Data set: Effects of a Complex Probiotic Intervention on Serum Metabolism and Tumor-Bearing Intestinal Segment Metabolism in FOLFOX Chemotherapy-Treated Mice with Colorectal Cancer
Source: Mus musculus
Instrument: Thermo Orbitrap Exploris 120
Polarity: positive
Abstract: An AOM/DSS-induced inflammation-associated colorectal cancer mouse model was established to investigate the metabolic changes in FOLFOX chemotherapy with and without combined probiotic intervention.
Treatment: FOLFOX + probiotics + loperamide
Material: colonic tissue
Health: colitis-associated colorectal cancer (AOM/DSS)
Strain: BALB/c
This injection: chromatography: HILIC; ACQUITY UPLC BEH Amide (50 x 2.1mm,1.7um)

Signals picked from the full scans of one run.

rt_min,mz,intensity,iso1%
0.54,90.055,2.8e6,-
0.54,201.123,2.7e6,-
0.54,90.066,1.7e6,-
0.54,165.051,1.3e6,-
0.54,260.160,1.0e6,-
0.54,214.253,1.0e6,-
0.54,813.682,9.6e5,-
0.54,181.028,8.6e5,-
0.54,90.178,7.9e5,-
0.54,330.202,7.8e5,-
0.54,811.665,7.2e5,-
0.54,182.128,6.4e5,-
0.54,578.374,4.7e5,-
0.54,242.284,4.3e5,-
0.54,115.050,4.0e5,-
0.54,87.055,3.8e5,-
0.54,446.399,3.6e5,-
0.54,142.035,2.6e5,-
0.54,99.091,2.3e5,-
0.56,882.599,2.8e6,-
0.56,884.614,2.4e6,-
0.56,890.660,2.4e6,-
0.56,86.952,2.4e6,-
0.56,878.569,2.3e6,-
0.56,89.843,2.0e6,-
0.56,892.676,1.8e6,-
0.56,880.582,1.7e6,-
0.56,848.657,1.6e6,-
0.56,850.670,1.4e6,-
0.56,840.587,1.4e6,-
0.56,846.639,1.2e6,-
0.56,479.208,1.2e6,22
0.56,815.576,1.2e6,-
0.56,88.076,1.0e6,-
0.56,804.590,9.8e5,-
0.56,231.134,7.4e5,-
0.56,842.604,6.7e5,-
0.56,802.573,6.3e5,-
0.56,622.401,5.6e5,-
0.56,87.512,5.2e5,-
0.56,705.589,3.1e5,-
0.57,780.589,3.0e6,47
0.57,520.332,2.9e6,24
0.57,85.175,2.7e6,-
0.57,89.619,2.6e6,-
0.57,88.290,2.5e6,-
0.57,92.845,2.0e6,-
0.57,92.510,1.8e6,-
0.57,92.958,1.4e6,-
0.57,88.066,1.3e6,-
0.57,85.287,1.3e6,-
0.57,88.401,1.2e6,-
0.57,221.113,1.2e6,-
0.57,497.235,1.0e6,-
0.57,541.261,9.7e5,-
0.57,453.209,9.6e5,-
0.57,87.842,9.1e5,-
0.57,92.621,9.1e5,-
0.57,762.542,7.3e5,-
0.57,92.286,7.3e5,-
0.57,93.069,7.1e5,-
0.57,90.957,7.1e5,-
0.57,88.177,7.1e5,-
0.57,870.693,6.6e5,-
0.57,326.377,5.4e5,-
0.57,92.397,3.6e5,-
0.57,88.514,3.6e5,-
0.58,772.525,3.0e6,53
0.58,764.558,2.5e6,51
0.58,828.550,2.4e6,50
0.58,89.731,2.2e6,-
0.58,87.400,2.2e6,-
0.58,824.612,2.1e6,63
0.58,822.596,1.6e6,46
0.58,842.662,1.6e6,48
0.58,846.539,1.5e6,64
0.58,90.290,1.3e6,-
0.58,821.584,1.1e6,-
0.58,872.554,1.0e6,-
0.58,83.394,9.8e5,-
0.58,93.182,8.2e5,-
0.58,83.170,7.2e5,-
0.58,154.086,7.1e5,-
0.58,93.293,4.8e5,-
0.58,83.618,4.4e5,-
0.58,83.506,4.1e5,-
0.58,203.102,2.3e5,-
0.59,84.285,2.1e6,-
0.59,738.541,1.6e6,56
0.59,844.524,1.3e6,62
0.59,795.569,1.3e6,-
0.59,85.399,1.0e6,-
0.59,80.503,8.2e5,-
0.59,746.511,8.1e5,74
0.59,87.624,7.0e5,-
0.59,90.403,5.6e5,-
0.59,736.527,4.1e5,-
0.59,88.510,3.9e5,-
0.59,89.395,3.3e5,-
0.59,83.282,3.3e5,-
0.59,80.615,3.3e5,-
0.59,195.644,3.3e5,-
0.60,84.621,2.7e6,11
0.60,800.613,2.3e6,57
0.60,564.358,1.0e6,33
0.60,86.729,6.8e5,-
0.61,824.553,2.2e6,62
0.61,822.537,2.2e6,42
0.61,790.535,2.2e6,64
0.61,740.558,1.6e6,63
0.61,608.383,6.4e5,-
0.61,87.736,6.3e5,-
0.61,696.494,6.2e5,-
0.61,731.575,5.8e5,-
0.61,715.544,4.0e5,-
0.61,82.509,3.1e5,-
0.61,86.067,2.4e5,-
0.62,792.551,3.1e6,62
0.62,799.542,2.0e6,37
0.62,722.511,1.4e6,50
0.62,184.073,1.2e6,-
0.62,778.533,1.0e6,65
0.62,82.733,7.9e5,-
0.62,83.068,5.4e5,-
0.62,85.395,5.0e5,-
0.62,82.844,3.5e5,-
0.62,196.652,2.8e5,-
0.62,85.507,2.6e5,-
0.62,85.171,2.4e5,-
0.63,728.558,2.4e6,40
0.63,82.957,1.2e6,-
0.63,794.510,5.6e5,-
0.63,85.843,5.1e5,-
0.63,788.521,4.0e5,-
0.63,783.070,3.9e5,-
0.63,710.511,3.8e5,-
0.64,84.733,1.4e6,-
0.64,84.062,1.2e6,-
0.64,368.351,9.5e5,22
0.64,189.644,4.0e5,-
0.64,190.148,3.0e5,-
0.64,85.955,2.5e5,-
0.64,88.503,2.3e5,-
0.65,81.619,2.1e6,-
0.65,700.525,2.1e6,42
0.65,256.299,1.7e6,-
0.65,302.305,1.4e6,-
0.65,786.523,8.8e5,-
0.65,366.336,8.6e5,-
0.65,82.729,7.6e5,-
0.65,342.336,7.2e5,-
0.65,82.953,6.7e5,-
0.65,652.412,5.2e5,-
0.65,79.842,4.8e5,-
0.65,698.510,3.7e5,-
0.65,629.315,3.4e5,-
0.65,609.389,3.0e5,-
0.65,82.281,2.8e5,-
0.65,83.064,2.8e5,-
0.67,770.509,1.3e6,55
0.67,738.506,1.1e6,45
0.67,714.544,5.5e5,-
0.67,688.525,3.7e5,-
0.67,785.082,3.4e5,-
0.67,82.505,2.9e5,-
0.67,82.840,2.9e5,-
0.68,184.206,4.8e5,-
0.68,675.516,3.0e5,-
0.68,269.160,3.0e5,-
0.69,704.557,9.7e5,42
0.69,81.171,7.1e5,-
0.69,322.274,5.1e5,-
0.69,340.259,4.4e5,-
0.69,303.308,3.6e5,-
0.69,782.057,2.6e5,-
0.69,285.289,2.4e5,-
0.70,81.619,2.6e6,-
0.70,81.507,2.0e6,-
0.70,728.520,1.3e6,40
0.70,690.542,1.3e6,48
0.70,732.519,1.2e6,-
0.70,81.731,1.1e6,-
0.70,168.065,8.5e5,-
0.70,749.582,7.4e5,-
0.70,732.468,7.1e5,-
0.70,78.616,4.4e5,-
0.70,770.061,3.8e5,-
0.70,664.526,2.8e5,-
0.70,79.838,2.8e5,-
0.70,81.842,2.7e5,-
0.70,121.051,2.7e5,-
0.70,79.614,2.6e5,-
0.70,424.342,2.5e5,-
0.70,753.524,2.4e5,-
0.71,692.558,2.4e6,42
0.71,692.521,1.1e6,43
0.71,78.505,1.1e6,-
0.71,674.510,7.2e5,-
0.71,679.509,6.6e5,22
0.71,81.045,6.3e5,-
